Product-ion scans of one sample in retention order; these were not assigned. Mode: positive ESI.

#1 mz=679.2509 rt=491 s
mz:337.1053 h:78.1
mz:338.1068 h:14.1
mz:365.0613 h:3.1
mz:365.1345 h:100.0
mz:366.1397 h:25.0

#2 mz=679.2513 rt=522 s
mz:337.1048 h:57.0
mz:338.1066 h:10.9
mz:339.1130 h:3.0
mz:365.1368 h:100.0
mz:366.1398 h:22.4
mz:677.4179 h:3.9

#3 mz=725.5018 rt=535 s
mz:337.1151 h:6.4
mz:380.2441 h:5.8
mz:409.2705 h:6.8
mz:725.4965 h:100.0

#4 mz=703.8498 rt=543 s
mz:117.0928 h:6.8
mz:355.3011 h:19.1
mz:365.1354 h:14.7
mz:384.3262 h:100.0
mz:385.3299 h:37.6
mz:401.3515 h:57.4
mz:402.3564 h:20.3
mz:665.5967 h:49.1
mz:666.6004 h:23.9
mz:699.9754 h:5.8

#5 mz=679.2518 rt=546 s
mz:337.1043 h:49.9
mz:338.1070 h:7.7
mz:364.3565 h:7.8
mz:365.1357 h:100.0
mz:366.1387 h:22.7
mz:381.3842 h:40.3
mz:382.3808 h:5.0
mz:645.6320 h:40.9
mz:646.6306 h:17.3
mz:647.6326 h:4.1

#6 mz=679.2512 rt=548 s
mz:337.1027 h:58.6
mz:338.1082 h:13.0
mz:364.3591 h:6.5
mz:365.1355 h:100.0
mz:366.1380 h:24.2
mz:381.3817 h:35.8
mz:382.3925 h:6.7
mz:645.6257 h:26.9
mz:646.6262 h:9.7
mz:677.4111 h:6.5

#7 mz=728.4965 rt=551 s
mz:505.3377 h:4.3
mz:725.1657 h:3.7
mz:725.4973 h:100.0
mz:725.6287 h:4.8
mz:725.8329 h:97.2
mz:726.1658 h:76.6
mz:726.2725 h:3.9
mz:726.5009 h:34.6
mz:726.8321 h:14.1
mz:728.4957 h:81.3

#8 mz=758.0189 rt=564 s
mz:505.3380 h:5.0
mz:758.0168 h:100.0

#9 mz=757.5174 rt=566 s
mz:117.0918 h:4.4
mz:337.1009 h:4.2
mz:755.4582 h:5.0
mz:757.5168 h:100.0

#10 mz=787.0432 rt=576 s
mz:108.0863 h:6.7
mz:117.0923 h:5.5
mz:157.1205 h:5.2
mz:244.1604 h:5.0
mz:337.1064 h:8.9
mz:447.2829 h:5.3
mz:621.4236 h:6.6
mz:785.5295 h:10.4
mz:787.0374 h:100.0

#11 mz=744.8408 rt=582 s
mz:117.0924 h:6.6
mz:233.1735 h:5.8
mz:438.7943 h:6.0
mz:744.8412 h:100.0

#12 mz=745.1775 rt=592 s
mz:117.0940 h:5.2
mz:233.1744 h:3.2
mz:337.1055 h:5.9
mz:467.3107 h:6.2
mz:467.8140 h:3.0
mz:621.4261 h:3.7
mz:737.5033 h:4.2
mz:745.1763 h:100.0

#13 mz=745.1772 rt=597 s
mz:337.1079 h:5.3
mz:409.2808 h:3.0
mz:438.2901 h:4.7
mz:496.3278 h:8.2
mz:505.3341 h:3.1
mz:554.3666 h:3.8
mz:679.4602 h:3.4
mz:745.1766 h:100.0

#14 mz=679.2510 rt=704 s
mz:337.1057 h:60.2
mz:338.1078 h:7.8
mz:365.0580 h:4.5
mz:365.1361 h:100.0
mz:366.1410 h:22.3
mz:677.4122 h:10.9

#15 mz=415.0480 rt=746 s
mz:105.0334 h:25.8
mz:149.0593 h:100.0
mz:150.0630 h:9.5
mz:150.9811 h:10.2
mz:195.0087 h:7.8
mz:212.9844 h:15.3
mz:220.9888 h:5.6
mz:230.9944 h:5.4
mz:238.9990 h:18.9
mz:283.0262 h:21.7

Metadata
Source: Homo sapiens
Acquired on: maXis
Preparation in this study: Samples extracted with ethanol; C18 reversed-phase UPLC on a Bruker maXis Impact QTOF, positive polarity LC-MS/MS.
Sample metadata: method: C18 RP-UPLC maXis Impact positive mode; material: skin swab; clinical group: healthy late preterm infant
Accession: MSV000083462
